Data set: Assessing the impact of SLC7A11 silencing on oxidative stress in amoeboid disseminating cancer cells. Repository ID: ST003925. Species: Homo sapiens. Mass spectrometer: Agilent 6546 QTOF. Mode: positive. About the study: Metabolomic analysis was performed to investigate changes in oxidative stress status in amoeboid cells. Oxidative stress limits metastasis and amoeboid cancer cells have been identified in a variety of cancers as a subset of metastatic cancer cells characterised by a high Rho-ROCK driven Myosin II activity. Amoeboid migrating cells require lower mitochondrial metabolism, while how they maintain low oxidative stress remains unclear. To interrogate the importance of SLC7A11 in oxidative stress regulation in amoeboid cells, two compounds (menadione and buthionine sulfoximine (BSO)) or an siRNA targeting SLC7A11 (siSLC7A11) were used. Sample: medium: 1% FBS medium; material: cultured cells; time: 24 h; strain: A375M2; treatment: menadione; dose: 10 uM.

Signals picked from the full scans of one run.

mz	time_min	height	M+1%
942.843	12.47	1.1e4	-
1150.383	12.47	1.0e4	-
862.783	12.47	9.7e3	-
1039.128	12.47	9.6e3	97
1052.720	12.47	9.6e3	-
941.395	12.47	9.5e3	-
1039.033	12.47	9.2e3	88
1154.803	12.47	8.8e3	115
944.389	12.47	8.7e3	-
1298.787	12.47	8.7e3	-
1315.152	12.47	8.1e3	142
1318.392	12.47	6.6e3	-
1293.540	12.49	3.4e4	-
1149.702	12.49	3.2e4	104
1293.911	12.49	2.0e4	-
1478.182	12.49	1.8e4	-
1034.732	12.49	1.8e4	142
1037.024	12.49	1.7e4	70
1037.132	12.49	1.7e4	-
1152.269	12.49	1.5e4	-
1478.462	12.49	1.4e4	-
943.030	12.49	1.4e4	-
1152.253	12.49	1.4e4	-
942.938	12.49	1.4e4	-
1477.893	12.49	1.4e4	-
1037.034	12.49	1.4e4	86
1154.586	12.49	1.3e4	-
862.613	12.49	1.3e4	-
1036.932	12.49	1.1e4	129
1039.336	12.49	1.1e4	-
1034.639	12.49	9.9e3	78
1035.445	12.49	9.8e3	-
1169.695	12.49	9.6e3	-
1478.603	12.49	9.3e3	-
1477.766	12.49	9.1e3	-
298.316	12.49	9.1e3	-
1039.428	12.49	8.9e3	-
1296.158	12.49	8.6e3	85
1315.787	12.49	8.6e3	-
1298.530	12.49	8.5e3	-
1481.321	12.49	8.4e3	-
1169.805	12.49	8.2e3	-
1298.393	12.49	8.1e3	89
1054.726	12.49	8.1e3	-
1320.774	12.49	7.9e3	-
1154.477	12.49	7.9e3	110
1054.927	12.49	7.2e3	-
1296.047	12.49	7.1e3	144
1503.172	12.49	7.1e3	-
1481.465	12.49	7.1e3	-
1154.917	12.49	6.9e3	-
1320.016	12.49	6.3e3	-
1293.414	12.51	3.1e4	-
941.122	12.51	2.1e4	-
1293.163	12.51	2.0e4	46
1478.050	12.51	1.7e4	-
1293.180	12.51	1.7e4	-
941.208	12.51	1.5e4	-
1152.601	12.51	1.4e4	-
1478.477	12.51	1.3e4	-
1035.434	12.51	1.3e4	-
1149.485	12.51	1.3e4	106
941.302	12.51	1.3e4	-
943.017	12.51	1.1e4	-
943.115	12.51	1.1e4	-
1034.631	12.51	1.0e4	76
940.763	12.51	8.7e3	-
1154.363	12.51	8.6e3	137
1295.912	12.51	8.4e3	-
1320.152	12.51	8.2e3	-
1035.532	12.51	8.0e3	-
1173.688	12.51	7.8e3	-
944.480	12.51	7.0e3	-
1481.758	12.51	5.9e3	-
1477.910	12.52	1.2e4	-
1169.253	12.52	1.1e4	-
1315.269	12.52	1.0e4	81
1169.582	12.52	9.6e3	-
944.931	12.52	9.5e3	-
1503.453	12.52	9.3e3	-
1298.671	12.52	8.6e3	-
1318.411	12.52	7.0e3	-
1173.907	12.52	5.6e3	-
1309.287	12.54	8.2e3	-
1163.589	12.54	7.7e3	-
1315.908	12.54	7.6e3	-
1308.904	12.54	7.5e3	112
1153.905	12.54	7.2e3	-
1038.625	12.54	7.1e3	-
1152.708	12.54	6.8e3	-
1293.706	12.54	6.5e3	-
1496.054	12.54	6.4e3	-
1293.574	12.56	8.7e3	-
1299.394	12.56	8.1e3	-
1309.404	12.56	7.9e3	-
1150.179	12.56	7.8e3	-
1296.397	12.56	7.2e3	-
1171.804	12.56	6.9e3	-
1460.446	12.56	6.1e3	-
1136.146	12.57	1.1e4	-
1149.719	12.57	1.0e4	-
1163.490	12.57	7.9e3	126
1309.044	12.57	7.3e3	-
1477.923	12.57	6.8e3	-
1320.407	12.57	6.7e3	-
1163.717	12.57	6.5e3	159
1503.308	12.57	5.9e3	-
941.034	12.59	1.6e4	-
1309.173	12.59	9.0e3	-
657.223	12.59	8.6e3	-
1277.534	12.59	7.9e3	-
1047.539	12.59	7.3e3	-
1047.234	12.59	6.2e3	-
1309.150	12.61	9.5e3	-
1308.920	12.61	7.7e3	-
1163.698	12.62	9.1e3	-
1163.807	12.62	8.3e3	-
1047.437	12.62	8.2e3	-
1034.819	12.62	7.9e3	-
1035.423	12.62	6.7e3	-
1293.806	12.62	6.3e3	-
1293.553	12.64	1.2e4	-
1163.925	12.64	9.2e3	-
1164.147	12.64	6.8e3	-
1047.338	12.64	6.8e3	-
1293.653	12.66	1.4e4	-
343.121	12.66	9.6e3	-
497.161	12.66	8.0e3	-
1135.937	12.66	7.7e3	-
1163.946	12.66	7.2e3	-
1135.928	12.67	8.3e3	-
1047.624	12.69	6.9e3	-
1309.196	12.69	5.9e3	-
1149.680	12.69	5.5e3	-
443.183	12.71	3.3e4	31
1035.040	12.71	7.5e3	-
1163.603	12.72	6.8e3	-
1293.538	12.74	7.8e3	-
1149.905	12.74	6.5e3	-
1478.044	12.74	6.2e3	-
351.092	12.76	1.9e4	-
1164.259	12.77	5.8e3	-
328.158	12.79	1.7e4	-
306.176	12.79	1.2e4	-
1149.580	12.79	5.5e3	-
1163.590	12.81	6.5e3	-
497.162	12.82	9.2e3	-
1323.889	12.82	6.1e3	-
296.156	12.84	7.3e3	-
1277.786	12.87	6.2e3	-
1222.047	12.89	1.2e4	-
1222.456	12.89	1.0e4	-
1222.757	12.89	8.1e3	-
1222.603	12.89	7.5e3	-
1069.530	12.91	1.2e4	-
1222.328	12.91	1.1e4	-
1222.190	12.91	9.4e3	-
1069.781	12.91	9.0e3	-
1069.661	12.91	8.8e3	-
1222.036	12.91	7.6e3	-
1069.905	12.91	6.8e3	-
1425.704	12.91	6.4e3	-
1425.889	12.91	5.9e3	-
1222.172	12.92	1.1e4	-
1222.622	12.92	7.7e3	-
1222.018	12.92	7.6e3	-
1426.039	12.92	5.9e3	-
1240.190	12.97	7.2e3	-
1240.327	12.99	7.2e3	-
1339.018	12.99	5.9e3	-
1446.552	12.99	5.7e3	-
1240.042	12.99	5.6e3	-
1085.292	13.01	7.0e3	-
180.927	13.02	6.0e3	-
523.171	13.04	2.6e4	40
483.181	13.04	8.3e3	-
356.152	13.04	5.6e3	-
147.078	13.07	1.1e4	-
327.172	13.07	6.7e3	-
389.244	13.16	1.2e4	-
346.253	13.16	9.4e3	-
313.193	13.17	1.8e4	-
284.030	13.21	8.6e3	-
471.299	13.22	1.1e4	-
196.905	13.26	3.5e4	-
301.111	13.26	1.0e4	-
387.147	13.26	9.8e3	-
190.083	13.26	6.8e3	-
372.147	13.27	1.7e4	27
398.126	13.27	1.0e4	-
524.240	13.31	1.3e4	-
102.924	13.31	1.2e4	-
313.085	13.31	9.7e3	-
221.186	13.34	6.0e3	-
198.950	13.34	5.7e3	-
408.114	13.36	1.6e4	-
338.152	13.37	3.5e4	-
289.117	13.39	2.7e4	-
158.958	13.39	1.7e4	-
228.044	13.39	1.0e4	-
